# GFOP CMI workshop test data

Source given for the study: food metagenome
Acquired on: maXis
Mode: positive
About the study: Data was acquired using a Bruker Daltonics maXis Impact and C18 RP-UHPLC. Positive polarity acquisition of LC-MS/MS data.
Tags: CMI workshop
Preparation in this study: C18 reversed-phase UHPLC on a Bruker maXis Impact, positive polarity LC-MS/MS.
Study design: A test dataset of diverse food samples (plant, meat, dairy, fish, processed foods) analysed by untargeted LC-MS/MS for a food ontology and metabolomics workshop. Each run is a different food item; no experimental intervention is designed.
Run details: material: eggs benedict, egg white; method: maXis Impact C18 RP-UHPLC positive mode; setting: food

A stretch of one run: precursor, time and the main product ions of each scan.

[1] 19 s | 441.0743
mz,intensity
80.9479,100
82.9435,27
104.9934,7
135.0027,5
154.9657,5
165.0097,6
177.0071,8
199.9855,8
203.0524,34
225.0329,9
261.0103,27
263.0090,7
365.1061,9

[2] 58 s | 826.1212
mz,intensity
146.0596,3
188.0701,29
189.0738,5
203.0523,9
205.0973,18
206.1014,4
621.9133,3
622.0297,100
623.0311,16
624.0362,3
644.0045,6

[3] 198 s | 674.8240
mz,intensity
116.0711,13
209.0918,8
213.1235,100
214.1260,9
226.1182,8
323.1680,10
327.1671,10
424.2180,12
438.2341,6
442.1977,5
488.1979,13
489.2061,6
649.3294,10
650.3383,5

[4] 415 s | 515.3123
mz,intensity
86.0961,11
95.0851,5
104.1038,13
125.0024,6
146.9810,100
184.0730,35
239.2366,5
240.1037,5
257.2558,7
313.2744,88
314.2736,17
337.2635,6
459.2455,72
460.2549,7

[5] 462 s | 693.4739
mz,intensity
184.0738,5
693.4767,100

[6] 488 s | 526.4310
mz,intensity
89.0598,49
133.0851,100
134.0878,8
177.1122,54
184.0712,31
221.1360,7
239.1442,9
283.1776,6
327.1630,8
327.2016,72
328.2062,10

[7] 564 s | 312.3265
mz,intensity
88.0751,12
312.3264,100

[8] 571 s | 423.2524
mz,intensity
130.9941,31
173.0068,35
174.9915,100
176.9917,46
177.0057,46
185.0086,43
189.0042,63
191.0185,43
195.0665,51
203.0178,42
359.2112,57
395.2342,54

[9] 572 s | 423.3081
mz,intensity
130.9984,6
142.9989,7
157.0175,5
158.9907,4
174.9883,13
177.0038,10
185.0102,4
189.0036,9
190.9978,10
203.0200,4
341.2031,5
397.2299,4
421.2237,6
423.3092,100

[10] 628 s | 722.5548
mz,intensity
184.0729,2
284.2928,3
539.5222,5
540.5305,3
551.5132,3
557.5286,3
601.5132,2
603.5377,2
621.4861,3
622.4897,3
719.4557,2
720.4893,2
722.5552,100

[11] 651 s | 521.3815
mz,intensity
95.0862,4
127.1109,4
271.1895,13
272.1987,4
293.1628,4
355.2867,12
411.3475,26
521.3819,100

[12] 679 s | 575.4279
mz,intensity
127.1126,4
271.1898,18
299.2153,4
409.3340,5
437.3606,6
459.3435,5
465.4021,11
575.4304,100

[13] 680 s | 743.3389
mz,intensity
195.0856,5
263.2403,3
271.1904,8
293.1780,3
431.3087,4
465.3813,4
487.3815,5
575.4277,100
576.4301,43
577.4355,11
599.5046,19
600.5075,16
601.5090,5
741.4512,2

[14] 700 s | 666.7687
mz,intensity
652.1058,7
663.4567,8
666.7678,100

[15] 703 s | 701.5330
mz,intensity
293.2066,13
295.2283,5
409.3296,8
419.2770,13
431.3106,7
577.4438,12
613.4865,8
698.0055,11
698.4997,17
699.5043,6
701.5310,100

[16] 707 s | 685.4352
mz,intensity
685.4357,100

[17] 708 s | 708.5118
mz,intensity
439.2016,14
495.2657,64
496.2697,27
497.2761,5
551.3284,89
552.3362,35
553.3349,7
577.4460,7
607.3914,100
608.3945,40
609.3999,8
663.4554,100
664.4576,43
665.4591,11

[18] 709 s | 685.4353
mz,intensity
685.4353,100

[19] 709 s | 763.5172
mz,intensity
101.0704,100
102.0712,5
623.5047,24
624.5083,11
625.5128,2

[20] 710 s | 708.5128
mz,intensity
439.1980,9
495.2667,69
496.2694,25
551.3281,74
552.3322,30
553.3477,3
577.4426,15
578.4525,4
607.3888,100
608.3957,40
609.3955,9
663.4532,90
664.4570,44
665.4567,7

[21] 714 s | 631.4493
mz,intensity
90.9764,11
407.3293,5
519.4370,5
563.4655,100
564.4649,37
565.4645,9
629.4769,39
629.5505,7

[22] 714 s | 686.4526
mz,intensity
481.3055,5
563.4596,8
615.4964,6
616.5051,6
629.4735,12
630.4717,8
671.1072,4
671.4507,5
683.4309,4
684.4402,4
686.4481,100

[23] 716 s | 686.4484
mz,intensity
409.2573,5
615.4944,83
616.4980,39
617.5026,13
629.4809,13
670.7778,7
671.1133,6
671.7780,5
683.4364,6
686.4486,100

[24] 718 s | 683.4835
mz,intensity
615.4962,100
616.4965,46
617.5066,8

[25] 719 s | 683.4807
mz,intensity
615.4954,100
616.4987,39
617.5056,7
618.4943,2

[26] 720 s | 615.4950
mz,intensity
615.4959,100
615.5818,21

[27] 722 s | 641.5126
mz,intensity
640.4053,5
641.4155,5
641.5115,100

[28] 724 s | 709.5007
mz,intensity
90.9768,3
641.5109,100
642.4164,2
642.5146,44
643.5181,10
706.1355,4
706.4661,4

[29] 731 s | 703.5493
mz,intensity
293.2120,5
321.2404,11
322.2449,3
383.3153,4
423.2686,3
447.3064,8
448.3128,3
615.5030,6
641.5127,11
642.5284,7
690.8077,3
701.4670,4
701.5244,3
703.5482,100

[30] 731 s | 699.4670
mz,intensity
80.9480,49
321.2409,62
411.3470,18
447.3093,38
615.5012,34
641.5104,100
642.5125,31

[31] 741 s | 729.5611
mz,intensity
319.2218,5
321.2369,12
447.3172,4
605.4736,10
641.5125,4
661.5422,4
685.4449,7
686.4457,5
725.8154,5
726.1422,5
727.4857,4
729.5641,100

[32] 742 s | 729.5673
mz,intensity
319.2234,5
321.2400,10
431.3207,6
605.4797,12
613.4802,5
641.5157,9
662.5369,9
706.4786,5
725.8055,5
726.1449,6
727.4644,8
727.5619,6
727.9746,5
729.5643,100

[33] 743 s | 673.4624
mz,intensity
90.9780,4
264.2691,10
265.2737,3
327.2501,5
349.2390,3
355.2852,3
411.3550,3
433.3279,3
467.4107,3
603.4927,11
605.4756,100
606.4795,44
607.4784,7

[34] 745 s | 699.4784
mz,intensity
493.4179,9
629.5089,16
630.5178,9
631.4171,5
631.4871,100
632.4969,36
633.4979,8

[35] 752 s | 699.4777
mz,intensity
90.9757,4
327.2539,6
349.2364,5
375.2523,5
383.3127,4
409.3305,5
521.4596,11
522.4567,3
544.4399,4
631.4926,100
632.4930,59
633.4979,9

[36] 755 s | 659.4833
mz,intensity
90.9769,7
301.2143,6
353.2645,4
355.2857,4
377.2655,3
383.3155,4
407.3184,4
591.4951,100
592.5004,35
593.4971,9
657.5030,36

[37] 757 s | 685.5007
mz,intensity
90.9762,3
617.5121,100
618.5167,40
619.5176,11
682.4921,6
682.9933,5
683.4230,3
683.5101,5
683.9521,3

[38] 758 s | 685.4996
mz,intensity
90.9781,3
617.5102,100
618.5147,35
619.5171,11
682.9938,3
683.5193,6

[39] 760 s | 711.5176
mz,intensity
90.9766,4
643.5270,100
644.5312,37
645.5425,13

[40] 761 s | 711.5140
mz,intensity
90.9771,5
327.2215,4
643.4383,4
643.5265,100
644.5314,39
645.5353,10

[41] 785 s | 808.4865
mz,intensity
167.9779,4
184.0715,4
185.9900,4
301.2174,2
373.2120,6
415.2261,4
480.2503,3
487.2223,5
552.2447,4
649.5179,2
671.4993,3
769.4797,2
805.5687,2
808.4858,100
